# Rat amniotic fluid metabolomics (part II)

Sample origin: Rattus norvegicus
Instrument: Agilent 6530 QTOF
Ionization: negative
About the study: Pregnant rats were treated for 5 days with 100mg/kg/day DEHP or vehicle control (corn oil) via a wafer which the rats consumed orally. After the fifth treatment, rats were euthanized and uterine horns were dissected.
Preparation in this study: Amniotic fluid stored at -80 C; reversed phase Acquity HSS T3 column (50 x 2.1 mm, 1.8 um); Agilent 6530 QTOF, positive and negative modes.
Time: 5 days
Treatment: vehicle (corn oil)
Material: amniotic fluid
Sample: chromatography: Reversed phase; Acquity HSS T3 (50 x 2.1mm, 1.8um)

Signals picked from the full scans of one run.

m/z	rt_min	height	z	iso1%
462.735	0.57	6.3e3	-	-
338.786	0.57	6.3e3	-	-
334.791	0.57	5.6e3	-	-
578.649	0.57	5.0e3	-	-
154.062	0.58	1.9e4	1	9
222.049	0.58	5.6e3	-	-
172.022	0.58	5.1e3	-	-
241.092	0.58	5.0e3	-	-
173.104	0.59	8.4e3	-	-
160.915	0.59	6.2e3	-	-
179.056	0.60	2.3e5	1	7
225.062	0.60	9.5e4	-	-
118.051	0.60	7.7e4	-	-
298.115	0.60	7.6e4	-	-
89.025	0.60	4.1e4	-	-
124.007	0.60	1.0e4	-	-
203.021	0.60	9.2e3	-	-
143.035	0.60	9.0e3	-	-
176.010	0.60	8.3e3	-	-
59.015	0.60	7.5e3	-	-
71.015	0.60	6.2e3	-	-
96.923	0.60	5.6e3	-	-
104.036	0.60	4.7e3	-	-
215.033	0.62	1.9e6	1	7
92.928	0.62	5.3e4	-	-
195.051	0.62	4.9e4	-	-
268.801	0.62	4.9e4	-	-
145.061	0.62	4.4e4	-	-
94.925	0.62	3.2e4	-	-
270.798	0.62	3.2e4	-	-
266.804	0.62	3.0e4	-	-
326.759	0.62	2.0e4	-	-
275.055	0.62	2.0e4	-	-
328.757	0.62	1.6e4	-	-
165.040	0.62	1.6e4	-	-
219.040	0.62	1.5e4	-	-
444.673	0.62	1.3e4	-	-
384.717	0.62	1.3e4	-	-
442.676	0.62	1.1e4	-	-
258.983	0.62	1.0e4	-	-
324.762	0.62	1.0e4	-	-
504.628	0.62	9.5e3	-	-
272.795	0.62	9.5e3	-	-
500.635	0.62	8.7e3	-	-
330.754	0.62	7.3e3	-	-
796.419	0.62	7.0e3	-	-
388.712	0.62	6.1e3	-	-
135.030	0.63	5.5e5	1	4
150.886	0.63	3.2e4	-	-
152.883	0.63	3.0e4	-	-
157.036	0.63	2.9e4	1	5
154.881	0.63	1.0e4	-	-
130.062	0.64	2.4e4	-	-
210.842	0.64	2.1e4	-	-
160.842	0.64	1.8e4	-	-
208.845	0.64	1.5e4	-	-
272.055	0.64	1.3e4	-	-
212.840	0.64	1.1e4	-	-
88.041	0.64	9.5e3	-	-
164.836	0.64	4.9e3	-	-
256.061	0.65	1.8e5	1	10
149.046	0.65	6.3e4	-	-
356.121	0.65	3.7e4	-	-
377.088	0.65	2.6e4	-	-
162.840	0.65	1.7e4	-	-
185.023	0.65	1.2e4	-	-
207.052	0.65	1.1e4	-	-
293.056	0.65	8.6e3	-	-
229.050	0.65	8.3e3	-	-
199.039	0.66	2.2e5	1	7
133.015	0.66	1.2e5	1	5
119.036	0.66	3.4e4	-	-
155.011	0.66	2.6e4	-	-
167.022	0.66	2.1e4	-	-
269.057	0.66	1.7e4	-	-
144.031	0.66	1.6e4	-	-
347.076	0.66	1.4e4	-	-
539.140	0.66	1.1e4	1	23
254.984	0.66	8.0e3	-	-
163.060	0.66	7.0e3	-	-
131.047	0.66	6.8e3	-	-
115.005	0.66	6.1e3	-	-
243.063	0.66	6.0e3	-	-
271.055	0.66	5.3e3	-	-
112.041	0.68	3.8e4	-	-
190.019	0.68	2.8e4	-	-
247.977	0.68	8.0e3	-	-
145.014	0.68	9.1e4	-	-
105.020	0.68	4.0e4	-	-
87.009	0.68	2.3e4	-	-
101.025	0.68	1.8e4	-	-
140.996	0.68	1.3e4	-	-
202.973	0.68	1.1e4	-	-
202.925	0.68	6.6e3	-	-
116.035	0.68	4.8e3	-	-
144.968	0.69	2.8e4	1	4
955.972	0.69	8.3e3	-	-
197.808	0.70	9.7e4	-	-
195.811	0.70	7.8e4	-	-
199.805	0.70	4.7e4	1	3
175.025	0.70	2.4e4	-	-
191.019	0.71	7.8e5	1	7
248.977	0.71	7.8e4	1	8
405.028	0.71	6.2e4	1	14
270.958	0.71	4.6e4	-	-
427.010	0.71	4.0e4	1	13
448.992	0.71	2.7e4	-	-
328.917	0.71	2.2e4	-	-
111.009	0.71	2.2e4	-	-
272.956	0.71	1.6e4	-	-
330.916	0.71	1.5e4	-	-
506.948	0.71	1.1e4	1	17
388.874	0.71	1.0e4	1	10
386.877	0.71	1.0e4	-	-
306.936	0.71	1.0e4	-	-
641.018	0.71	9.2e3	-	-
619.038	0.71	9.0e3	-	-
308.931	0.71	8.1e3	-	-
663.002	0.71	6.8e3	-	-
359.025	0.71	5.3e3	-	-
564.907	0.72	4.8e3	-	-
116.071	0.73	8.0e3	-	-
260.023	0.73	8.8e3	-	-
147.029	0.74	8.4e3	-	-
148.042	0.76	1.0e4	-	-
129.019	0.77	6.3e3	-	-
213.888	0.78	7.0e3	-	-
204.941	0.78	7.2e3	-	-
206.940	0.78	4.9e3	-	-
146.982	0.79	6.9e4	1	4
258.996	0.79	1.5e4	-	-
166.013	0.79	1.4e4	-	-
260.993	0.79	5.8e3	-	-
316.954	0.79	4.7e3	-	-
269.087	0.80	2.3e4	-	-
313.051	0.80	1.3e4	1	13
187.042	0.81	1.3e5	1	8
201.038	0.81	1.3e5	1	7
125.001	0.81	3.4e4	-	-
126.998	0.81	1.2e4	-	-
307.036	0.81	5.4e3	-	-
89.025	0.82	7.7e5	1	3
179.056	0.82	5.0e4	1	8
186.044	0.82	3.6e4	-	-
308.098	0.82	2.2e4	1	14
298.007	0.83	8.5e3	-	-
352.062	0.83	8.0e3	-	-
279.058	0.83	5.3e4	1	12
240.049	0.83	4.7e4	1	11
218.066	0.83	1.5e4	-	-
173.009	0.83	1.5e4	-	-
430.084	0.83	7.6e3	-	-
243.958	0.83	6.6e3	-	-
391.071	0.83	6.1e3	-	-
155.009	0.83	5.6e3	-	-
128.035	0.84	7.1e5	1	6
257.078	0.84	4.8e4	1	14
185.994	0.84	3.9e4	-	-
164.012	0.84	1.9e4	-	-
187.991	0.84	1.3e4	1	10
337.019	0.84	1.3e4	-	-
247.987	0.84	9.6e3	-	-
146.046	0.84	7.3e3	-	-
113.022	0.84	6.3e3	-	-
394.977	0.84	5.8e3	1	20
372.105	0.86	1.6e4	1	21
112.040	0.87	6.4e3	-	-
131.044	0.87	5.8e3	-	-
112.986	0.88	1.3e4	-	-
116.071	0.88	9.6e3	1	8
145.056	0.89	5.2e3	-	-
145.014	0.89	1.9e4	-	-
243.061	0.90	1.1e4	1	15
281.045	0.90	9.9e3	1	15
216.040	0.90	5.3e3	-	-
180.066	0.91	2.1e4	1	13
157.012	0.91	1.3e4	-	-
346.055	0.91	9.9e3	-	-
148.043	0.92	1.9e4	1	15
111.018	0.92	4.9e3	-	-
189.041	0.94	1.2e5	1	8
175.025	0.94	5.1e3	-	-
88.990	0.96	4.7e5	1	3
200.996	0.96	1.0e5	1	7
187.000	0.96	6.2e4	-	-
179.014	0.96	3.2e4	-	-
146.943	0.96	3.2e4	1	3
148.003	0.96	1.8e4	-	-
186.004	0.96	1.6e4	-	-
150.985	0.96	1.3e4	-	-
383.083	0.96	6.7e3	-	-
268.983	0.96	5.2e3	-	-
214.990	0.97	2.0e4	-	-
280.995	0.97	1.1e4	1	14
306.994	0.97	6.9e3	-	-
133.010	0.97	5.0e3	-	-
278.996	0.98	3.6e4	-	-
166.979	0.99	3.3e4	1	9
130.011	0.99	1.2e4	-	-
208.932	0.99	1.0e4	-	-
